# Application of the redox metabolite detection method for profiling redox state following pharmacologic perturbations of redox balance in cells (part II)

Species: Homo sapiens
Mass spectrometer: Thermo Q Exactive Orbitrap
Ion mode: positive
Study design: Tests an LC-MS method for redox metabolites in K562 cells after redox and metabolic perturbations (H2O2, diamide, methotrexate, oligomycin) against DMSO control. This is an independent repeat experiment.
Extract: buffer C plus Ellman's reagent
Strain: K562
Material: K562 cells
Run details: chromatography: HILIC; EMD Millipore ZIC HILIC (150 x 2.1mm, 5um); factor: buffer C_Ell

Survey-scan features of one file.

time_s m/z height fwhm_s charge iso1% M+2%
406 190.071 1.5e5 13 - - -
406 283.126 1.4e5 15 - - -
406 358.233 9.8e4 37 - - -
406 214.118 9.8e4 13 - - -
406 128.953 9.1e4 17 - - -
406 147.162 7.1e4 17 - - -
406 153.060 6.9e4 15 - - -
406 74.098 6.9e4 15 - - -
406 654.950 6.7e4 13 - - -
406 101.107 6.1e4 39 - - -
406 438.378 5.8e4 39 - - -
406 289.248 4.7e4 17 - - -
409 230.121 1.6e5 26 - - -
409 172.169 8.7e4 61 - - -
409 209.077 6.1e4 31 - - -
409 358.294 5.0e4 20 - - -
409 474.378 4.9e4 20 - - -
409 149.060 4.6e4 22 - - -
411 130.086 8.0e5 17 - - -
411 440.942 1.8e5 41 - - -
411 194.102 1.4e5 26 - - -
411 285.199 1.1e5 37 - - -
411 226.012 9.0e4 11 - - -
411 244.117 6.1e4 26 - - -
411 129.066 5.9e4 11 - - -
411 383.217 4.7e4 35 - - -
413 204.030 4.9e5 13 - - -
413 204.086 2.7e5 52 - - -
413 171.090 1.5e5 24 - - -
413 170.086 1.1e5 13 - - -
413 216.030 1.1e5 20 - - -
413 194.067 1.1e5 11 - - -
413 212.087 1.0e5 15 - - -
413 216.049 9.5e4 13 - - -
413 532.439 7.5e4 72 - - -
413 215.139 6.8e4 22 - - -
413 118.080 6.7e4 9 - - -
413 684.201 5.5e4 22 - - -
413 158.117 5.3e4 13 - - -
415 162.050 4.3e5 15 - - -
415 187.107 3.4e5 22 - - -
415 257.074 2.8e5 13 - - -
415 411.285 2.2e5 15 - - -
415 222.097 1.5e5 54 - - -
415 144.102 1.4e5 22 - - -
415 288.202 1.4e5 22 - - -
415 324.039 1.4e5 11 - - -
415 234.185 1.2e5 46 - - -
415 83.060 1.1e5 37 - - -
415 314.138 1.1e5 11 - - -
415 706.535 9.5e4 22 - - -
415 273.048 9.4e4 13 - - -
415 744.588 8.3e4 20 - - -
415 222.108 8.2e4 13 - - -
415 188.175 7.9e4 26 - - -
415 301.110 7.8e4 11 - - -
415 814.629 7.1e4 15 - - -
415 447.346 6.9e4 17 - - -
415 790.620 6.4e4 20 - - -
415 215.094 6.0e4 9 - - -
415 526.431 5.8e4 22 - - -
415 102.091 5.5e4 13 - - -
415 704.576 5.3e4 11 - - -
415 333.334 5.3e4 15 - - -
415 224.112 4.6e4 9 - - -
417 77.091 4.7e5 13 - - -
417 356.217 4.7e5 15 1 15 -
417 118.091 4.2e5 7 - - -
417 194.048 2.8e5 28 - - -
417 119.083 2.3e5 13 - - -
417 146.081 2.3e5 15 - - -
417 199.169 1.6e5 227 - - -
417 122.096 1.5e5 46 - - -
417 309.128 1.4e5 15 - - -
417 734.566 1.3e5 22 1 39 -
417 178.122 1.2e5 85 - - -
417 278.123 1.2e5 15 - - -
417 118.052 1.2e5 11 - - -
417 212.084 1.1e5 24 - - -
417 155.081 9.2e4 15 - - -
417 184.073 9.0e4 30 - - -
417 243.964 8.8e4 24 - - -
417 236.072 8.5e4 22 - - -
417 808.582 8.4e4 22 - - -
417 132.065 7.9e4 28 - - -
417 238.086 7.8e4 13 - - -
417 444.331 6.8e4 9 - - -
417 142.086 6.8e4 46 - - -
417 300.201 6.7e4 39 - - -
417 784.580 6.1e4 15 - - -
417 663.452 5.4e4 9 - - -
417 109.076 5.1e4 17 - - -
417 176.139 5.1e4 9 - - -
417 298.160 4.5e4 9 - - -
419 244.094 8.7e5 13 1 7 -
419 118.082 3.8e5 15 - - -
419 217.081 2.6e5 13 - - -
419 175.022 1.9e5 11 - - -
419 266.076 1.2e5 13 - - -
419 143.081 1.1e5 17 - - -
419 172.096 1.0e5 30 - - -
419 145.170 9.2e4 74 - - -
419 239.063 8.5e4 9 - - -
419 720.588 8.5e4 13 - - -
419 248.016 8.2e4 13 - - -
419 100.076 7.3e4 35 - - -
419 197.004 7.0e4 11 - - -
419 149.117 6.9e4 37 - - -
419 228.122 6.8e4 28 - - -
419 226.025 6.3e4 17 - - -
419 632.968 5.9e4 30 - - -
419 230.095 5.4e4 9 - - -
419 150.112 5.3e4 9 - - -
419 399.346 5.0e4 26 - - -
422 127.050 3.3e5 13 - - -
422 146.980 1.8e5 48 - - -
422 153.040 1.5e5 11 - - -
422 237.107 1.2e5 13 - - -
422 376.058 1.0e5 15 - - -
422 145.097 8.0e4 9 - - -
422 546.400 7.5e4 15 - - -
422 120.055 6.8e4 50 - - -
422 117.091 4.6e4 11 - - -
424 174.997 3.9e5 35 - - -
424 170.117 3.0e5 15 - - -
424 175.071 1.6e5 9 - - -
424 277.136 1.3e5 13 - - -
424 198.127 9.1e4 61 - - -
424 158.045 8.8e4 11 - - -
424 238.074 8.4e4 11 - - -
424 262.148 7.5e4 9 - - -
426 120.065 7.6e5 17 - - -
426 310.175 2.0e5 15 - - -
426 119.085 1.3e5 17 - - -
426 125.036 1.1e5 52 - - -
426 97.991 1.1e5 24 - - -
426 610.182 9.5e4 41 - - -
426 174.127 7.6e4 11 - - -
426 446.069 6.2e4 30 - - -
426 180.102 5.7e4 15 - - -
428 170.096 5.2e5 13 - - -
428 374.042 1.9e5 15 - - -
428 421.334 1.9e5 74 - - -
428 448.085 1.6e5 28 - - -
428 217.118 1.3e5 17 - - -
428 123.091 1.2e5 39 - - -
428 146.117 7.4e4 13 - - -
430 213.059 5.9e5 13 - - -
430 352.061 4.7e5 15 - - -
430 245.149 4.0e5 15 - - -
430 297.079 2.8e5 13 - - -
430 467.123 1.5e5 9 - - -
430 294.053 1.4e5 80 - - -
430 100.075 1.2e5 9 - - -
430 227.175 1.1e5 46 - - -
432 116.064 9.6e5 13 - - -
432 116.084 6.6e5 9 - - -
432 786.162 5.6e5 15 1 33 -
432 249.184 5.0e5 263 - - -
432 116.242 3.5e5 13 - - -
432 115.934 3.4e5 9 - - -
432 236.998 3.2e5 19 - - -
432 234.982 3.0e5 26 - - -
432 187.126 2.9e5 231 - - -
432 451.006 2.9e5 20 - - -
432 116.206 2.1e5 6 - - -
432 808.142 1.9e5 15 - - -
432 79.021 1.8e5 46 - - -
432 378.996 1.6e5 11 - - -
432 498.280 1.4e5 13 - - -
432 235.169 1.2e5 69 - - -
432 156.987 1.1e5 11 - - -
432 205.086 9.6e4 39 - - -
435 368.166 1.0e6 13 1 27 -
435 384.143 9.5e5 11 - - -
435 192.575 5.3e5 9 - - -
435 354.201 4.2e5 17 - - -
435 160.096 3.7e5 17 - - -
435 75.076 3.5e5 15 - - -
435 310.107 3.3e5 9 - - -
435 253.115 3.2e5 13 - - -
435 499.206 3.2e5 11 - - -
435 448.990 2.9e5 35 - - -
435 121.081 2.5e5 15 - - -
435 483.229 2.5e5 9 - - -
435 219.174 1.9e5 82 - - -
435 501.388 1.5e5 11 - - -
437 228.086 9.8e5 15 - - -
437 158.092 9.4e5 15 - - -
437 116.056 8.8e5 11 - - -
437 192.074 7.3e5 26 - - -
437 152.047 7.2e5 229 - - -
437 116.062 7.1e5 13 - - -
437 116.081 6.2e5 13 - - -
437 116.086 5.8e5 9 - - -
437 116.058 5.2e5 11 - - -
437 154.026 2.3e5 15 - - -
437 147.162 1.8e5 28 - - -
437 409.268 1.8e5 22 - - -
437 143.081 1.8e5 15 - - -
